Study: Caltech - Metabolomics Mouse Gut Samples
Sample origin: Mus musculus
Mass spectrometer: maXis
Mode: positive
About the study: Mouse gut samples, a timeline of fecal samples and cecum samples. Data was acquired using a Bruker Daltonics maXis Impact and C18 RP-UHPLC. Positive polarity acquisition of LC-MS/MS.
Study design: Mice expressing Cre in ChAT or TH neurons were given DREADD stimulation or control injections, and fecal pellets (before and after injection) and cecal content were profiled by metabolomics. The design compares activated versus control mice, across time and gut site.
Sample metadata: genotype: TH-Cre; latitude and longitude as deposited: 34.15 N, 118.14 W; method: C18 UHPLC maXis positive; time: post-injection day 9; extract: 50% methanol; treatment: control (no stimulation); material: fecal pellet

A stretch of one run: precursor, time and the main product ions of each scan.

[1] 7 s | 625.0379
622.0289 999
623.0313 189
540.0069 110
477.9895 46
558.0167 33

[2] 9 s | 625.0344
622.0290 999
623.0311 198
540.0060 121
558.0162 38
477.9879 37

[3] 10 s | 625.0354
622.0284 999
623.0324 205
540.0059 121
477.9887 53
558.0157 44
393.9705 30

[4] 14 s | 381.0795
203.0520 999
338.2064 173
84.0819 124
320.1976 123
130.0841 108
254.1485 90
275.1756 87
191.1166 70
110.0720 58
339.1989 56
294.2153 55
130.0518 51
164.1084 51
159.0262 51

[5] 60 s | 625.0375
622.0287 999
623.0318 190
540.0060 134
477.9895 54
558.0156 41
393.9713 32

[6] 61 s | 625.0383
622.0289 999
623.0319 198
540.0071 124
477.9900 49
558.0164 45
475.9940 31
393.9695 30

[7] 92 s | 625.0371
622.0291 999
623.0322 200
540.0068 147
477.9899 47
558.0168 45
393.9714 36
475.9935 30

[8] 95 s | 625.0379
622.0291 999
623.0319 197
540.0074 114
477.9903 46
558.0176 39
393.9719 32

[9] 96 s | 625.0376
622.0290 999
623.0318 195
540.0065 112
477.9902 47
558.0170 38

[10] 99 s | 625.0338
622.0290 999
623.0316 190
540.0059 122
477.9900 47
558.0159 35

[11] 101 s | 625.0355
622.0285 999
623.0321 182
540.0058 123
477.9894 46
558.0172 40
393.9701 31

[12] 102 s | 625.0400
622.0289 999
623.0317 205
540.0067 120
477.9880 45
558.0167 41

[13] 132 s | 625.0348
622.0286 999
623.0316 174
540.0068 114
477.9904 42
558.0166 41

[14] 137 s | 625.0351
622.0289 999
623.0321 188
540.0062 122
477.9887 38
558.0173 36

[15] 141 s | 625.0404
622.0291 999
623.0320 193
540.0065 121
477.9904 46
558.0186 38
455.9870 31

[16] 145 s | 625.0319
622.0285 999
623.0317 181
540.0068 122
477.9895 41
558.0169 36

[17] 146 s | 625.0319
622.0291 999
623.0314 187
540.0062 116
477.9899 46
558.0162 36
393.9713 30

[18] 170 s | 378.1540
243.0872 999
172.0880 265
198.0645 175
244.0900 172
359.1367 121
164.1090 102
216.0784 100
200.0820 95
166.1218 63
200.1255 59
323.1912 56
120.0794 51
182.1229 46
198.1095 45

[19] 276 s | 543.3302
543.3306 999
409.1810 105
527.1945 93
429.2311 58
393.2086 54
509.1843 49
411.2232 43
491.1807 36
427.1966 35

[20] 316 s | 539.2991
539.2971 999
495.3092 56
497.2984 23

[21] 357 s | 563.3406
563.3397 999
505.3396 191

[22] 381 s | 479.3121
479.3144 999

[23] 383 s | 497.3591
495.3065 999
497.3584 411
457.3632 74
189.1673 40

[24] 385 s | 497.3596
495.3079 999
497.3613 466
149.1335 48

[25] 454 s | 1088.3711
644.0121 999
467.3529 586
468.3581 222
645.0091 107
469.3623 59
485.3645 48

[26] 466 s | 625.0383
622.0287 999
623.0316 193
540.0065 139
477.9886 49
558.0184 42

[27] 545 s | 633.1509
633.1519 999
184.8980 52

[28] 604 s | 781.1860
781.1874 999
355.0728 194
371.1009 66
356.0758 60
360.0327 58
373.1000 58
225.0501 56
301.0623 54
224.0605 50
299.0636 47
281.0480 46
357.0704 45

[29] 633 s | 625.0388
622.0295 999
623.0323 195
540.0066 130
477.9897 42
558.0167 40

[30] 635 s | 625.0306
622.0292 999
623.0312 192
540.0068 113
477.9895 47
558.0164 38
